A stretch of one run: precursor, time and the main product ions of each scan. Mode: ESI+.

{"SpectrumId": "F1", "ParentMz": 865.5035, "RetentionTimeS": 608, "msms": [[519.2940, 128], [520.2991, 55], [797.5169, 999], [798.5239, 634], [799.5264, 113]]}

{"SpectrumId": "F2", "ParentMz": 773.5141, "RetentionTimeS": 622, "msms": [[184.0736, 57], [216.9247, 96], [495.2983, 71], [496.2926, 50], [519.2994, 58], [770.4817, 84], [771.0085, 64], [771.4955, 222], [771.6060, 55], [773.5161, 999]]}

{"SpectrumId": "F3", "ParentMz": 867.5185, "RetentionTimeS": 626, "msms": [[226.9550, 40], [521.2990, 51], [799.5327, 999], [800.5355, 619], [801.5347, 111], [821.5099, 41], [865.6138, 34]]}

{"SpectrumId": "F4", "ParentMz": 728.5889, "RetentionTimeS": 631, "msms": [[109.1055, 46], [148.9980, 231], [499.3770, 999], [500.3804, 241], [577.5195, 81], [599.5038, 211], [601.5200, 67], [603.5405, 92], [725.5088, 219], [726.5066, 132], [728.5916, 56]]}

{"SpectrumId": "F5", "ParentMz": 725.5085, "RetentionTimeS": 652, "msms": [[148.9986, 999], [216.9241, 54], [226.9528, 101], [295.8973, 93], [317.8812, 50], [443.2475, 61], [467.2502, 76], [469.2677, 56], [575.5014, 200], [576.5108, 98], [577.5236, 184], [578.5181, 159], [597.4858, 276], [598.4879, 50], [599.5002, 452], [600.5070, 148], [603.5426, 56], [722.4797, 59], [723.4908, 469], [725.5129, 536]]}

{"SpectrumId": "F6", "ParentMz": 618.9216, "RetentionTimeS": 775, "msms": [[331.9560, 231], [351.9633, 161], [393.9741, 210], [415.9736, 183], [455.9822, 212], [475.9959, 379], [477.9958, 347], [540.0100, 999], [541.0117, 156], [558.0131, 255], [615.5816, 234], [616.5852, 188]]}

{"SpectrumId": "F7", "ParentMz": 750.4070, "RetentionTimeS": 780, "msms": [[148.9978, 75], [170.9776, 42], [226.9533, 45], [295.8955, 38], [301.2163, 32], [317.8748, 41], [327.2285, 30], [465.2362, 46], [469.2677, 67], [491.2495, 52], [603.5513, 35], [605.5470, 29], [625.5166, 59], [709.3806, 999], [710.3816, 535], [711.3782, 478], [712.3838, 230], [713.3693, 52], [747.4908, 450], [748.4910, 250]]}

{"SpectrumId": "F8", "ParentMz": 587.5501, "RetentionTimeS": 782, "msms": [[152.9634, 46], [216.9224, 42], [226.9510, 69], [235.9655, 37], [253.9275, 44], [263.9561, 65], [295.8953, 29], [368.9508, 113], [386.9707, 32], [426.9126, 36], [552.2823, 31], [587.5481, 999]]}

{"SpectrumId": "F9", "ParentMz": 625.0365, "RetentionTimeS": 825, "msms": [[331.9556, 12], [393.9713, 26], [413.9774, 20], [415.9725, 16], [455.9874, 24], [475.9941, 27], [477.9898, 47], [540.0061, 122], [541.0095, 17], [558.0173, 39], [622.0289, 999], [623.0323, 175]]}

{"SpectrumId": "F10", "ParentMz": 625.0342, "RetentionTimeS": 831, "msms": [[331.9539, 14], [393.9708, 24], [413.9769, 15], [415.9717, 16], [455.9886, 20], [475.9925, 26], [477.9904, 41], [540.0061, 113], [541.0076, 16], [558.0156, 40], [622.0293, 999], [623.0317, 180]]}

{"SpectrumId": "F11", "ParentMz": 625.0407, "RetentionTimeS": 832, "msms": [[331.9541, 13], [351.9612, 11], [393.9718, 23], [413.9755, 14], [415.9745, 16], [455.9875, 23], [475.9943, 26], [477.9904, 42], [540.0068, 112], [541.0095, 18], [558.0167, 41], [622.0292, 999], [623.0316, 175]]}

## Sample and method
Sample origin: Solanum lycopersicum
Instrument: maXis
Method: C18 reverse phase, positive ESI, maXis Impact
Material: tomato fruit
Organic: no
Strain: tomato
Treatment: canned
Setting: Grocery Store
Extract: ethanol-water (19:1)
Study: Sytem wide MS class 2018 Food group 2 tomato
